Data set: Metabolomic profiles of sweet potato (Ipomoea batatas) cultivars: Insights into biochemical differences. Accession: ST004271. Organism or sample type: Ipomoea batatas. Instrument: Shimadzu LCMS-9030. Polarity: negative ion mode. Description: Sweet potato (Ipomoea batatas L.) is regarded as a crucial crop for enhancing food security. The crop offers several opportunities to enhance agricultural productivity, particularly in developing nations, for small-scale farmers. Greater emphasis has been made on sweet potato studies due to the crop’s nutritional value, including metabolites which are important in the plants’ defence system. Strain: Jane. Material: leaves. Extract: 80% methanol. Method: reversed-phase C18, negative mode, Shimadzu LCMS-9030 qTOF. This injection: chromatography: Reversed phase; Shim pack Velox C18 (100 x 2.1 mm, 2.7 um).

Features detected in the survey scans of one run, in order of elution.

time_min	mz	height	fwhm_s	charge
0.60	446.153	2.2e3	1	-
0.60	264.988	1.6e3	2	-
0.60	447.136	2.5e3	1	-
0.60	395.061	1.3e3	2	-
0.60	453.016	1.1e3	3	-
0.60	486.220	9.7e2	2	-
0.61	242.052	2.5e3	6	-
0.61	401.131	1.8e3	1	-
0.61	149.045	1.4e3	2	-
0.61	488.163	1.3e3	2	-
0.61	289.069	1.0e3	4	-
0.61	491.161	1.0e3	1	-
0.61	607.106	9.6e2	4	-
0.61	431.141	9.3e2	1	-
0.61	165.040	3.4e3	5	-
0.61	415.042	1.3e3	3	-
0.61	478.037	1.2e3	4	-
0.61	445.120	1.2e3	3	-
0.61	451.018	1.3e3	6	-
0.62	507.157	1.6e3	3	-
0.62	347.056	1.2e3	2	-
0.62	191.350	1.0e3	2	-
0.62	529.144	9.1e2	4	-
0.62	146.045	2.1e3	5	-
0.63	267.072	1.7e3	7	-
0.63	195.050	1.7e3	4	-
0.63	233.966	1.2e3	5	-
0.63	405.058	1.5e3	3	-
0.63	645.026	1.3e3	3	-
0.63	181.071	1.1e3	8	-
0.63	191.368	1.0e3	5	-
0.63	549.169	8.8e2	4	-
0.63	453.105	3.1e3	4	-
0.63	304.992	1.8e3	6	-
0.63	601.175	1.2e3	5	-
0.63	647.021	8.9e2	3	-
0.64	672.044	1.1e3	6	-
0.64	237.061	1.1e3	5	-
0.64	337.078	1.0e3	3	-
0.64	571.093	2.9e3	14	-
